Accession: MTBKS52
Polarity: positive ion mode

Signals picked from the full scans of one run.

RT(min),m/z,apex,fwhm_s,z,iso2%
4.05,619.082,5.9e1,3,-,-
4.05,603.122,3.0e1,3,-,-
4.05,592.618,2.8e1,3,-,-
4.06,451.130,4.1e1,2,-,-
4.06,433.119,3.6e1,6,-,-
4.06,591.612,3.3e1,2,-,-
4.06,330.557,3.1e1,2,-,-
4.07,478.567,2.9e1,3,-,-
4.08,1295.212,5.5e1,3,-,-
4.08,503.197,2.0e1,4,-,-
4.08,701.103,3.7e1,4,-,-
4.08,451.019,2.0e1,2,-,-
4.09,293.072,3.4e1,2,-,-
4.10,304.167,4.2e1,3,-,-
4.10,640.277,1.7e1,5,-,-
4.11,322.184,5.9e1,2,-,-
4.13,448.105,5.9e1,3,-,-
4.13,335.146,1.8e1,4,-,-
4.14,159.106,4.6e1,2,-,-
4.14,902.141,2.1e1,4,-,-
4.14,691.321,2.0e1,4,-,-
4.14,141.058,1.9e1,2,-,-
4.14,642.285,1.8e1,3,-,-
4.15,565.397,4.1e1,4,-,-
4.15,1187.251,1.8e1,5,-,-
4.16,445.124,5.7e1,3,-,-
4.16,664.079,5.2e1,5,-,-
4.16,1749.397,3.4e1,3,-,-
4.16,956.140,2.3e1,5,-,-
4.17,591.611,5.0e1,4,-,-
4.17,330.555,4.1e1,4,2,-
4.17,603.121,3.2e1,6,1,-
4.17,659.101,2.7e1,5,-,-
4.17,1152.301,2.5e1,3,-,-
4.17,583.118,1.7e1,4,-,-
4.17,708.087,1.5e1,5,-,-
4.19,181.052,6.8e1,4,-,-
4.19,159.104,6.0e1,3,-,-
4.19,700.380,1.6e1,4,-,-
4.20,581.155,2.4e1,3,-,-
4.20,389.180,1.6e1,3,-,-
4.21,757.226,4.7e1,7,-,-
4.22,111.021,4.3e1,20,-,-
4.22,111.989,1.8e1,5,-,-
4.23,130.971,5.3e1,7,-,-
4.23,337.057,4.8e1,7,-,-
4.23,330.246,2.9e1,3,-,-
4.23,158.008,1.8e1,4,-,-
4.24,611.178,6.2e1,4,-,-
4.24,610.274,6.0e1,5,-,-
4.24,186.958,2.6e1,5,-,-
4.25,186.964,3.2e1,6,-,-
4.25,332.123,2.5e1,2,-,-
4.27,529.043,3.3e1,5,-,-
4.27,945.159,1.7e1,4,-,-
4.27,758.232,1.5e1,3,-,-
4.28,619.140,2.7e1,3,-,-
4.29,1836.424,5.6e1,3,1,-
4.29,595.532,4.5e1,2,-,-
4.29,1190.356,3.8e1,3,-,-
4.29,738.093,2.3e1,4,-,-
4.30,636.249,3.9e1,3,-,-
4.30,1211.315,3.6e1,5,-,-
4.30,553.325,2.8e1,2,-,-
4.30,1213.297,2.6e1,4,-,-
4.30,946.694,2.2e1,3,-,-
4.30,536.236,4.2e1,3,-,-
4.30,633.130,4.0e1,5,-,-
4.30,946.161,1.7e1,4,1,-
4.31,618.144,2.1e1,4,-,-
4.31,653.103,1.7e1,4,-,-
4.32,694.091,1.6e1,5,-,-
4.33,279.181,4.1e1,3,-,-
4.34,128.956,4.4e1,9,-,-
4.34,610.275,1.9e1,4,-,-
4.35,113.967,6.0e1,5,-,-
4.36,112.020,2.0e1,7,-,-
4.37,609.291,2.2e1,3,-,-
4.37,608.968,2.2e1,3,-,-
4.38,105.037,5.2e1,3,-,-
4.38,395.101,3.6e1,2,-,-
4.38,779.198,3.3e1,4,-,-
4.38,594.150,2.3e1,3,-,-
4.39,337.065,6.2e1,6,-,-
4.39,147.050,4.1e1,2,-,-
4.39,813.148,3.3e1,3,-,-
4.40,756.200,6.7e1,3,-,-
4.40,755.198,6.0e1,3,-,-
4.40,799.170,2.5e1,4,-,-
4.41,1543.418,4.5e1,3,-,-
4.41,143.111,3.3e1,2,-,-
4.41,665.091,2.2e1,5,-,-
4.41,320.084,5.3e1,4,-,-
4.41,843.139,2.1e1,3,-,-
4.41,657.169,2.0e1,4,-,-
4.42,841.145,5.1e1,5,-,-
4.42,647.166,4.9e1,4,-,-
4.42,801.199,4.6e1,3,-,-
4.42,1465.320,3.5e1,3,1,-
4.42,1249.353,2.7e1,2,-,-
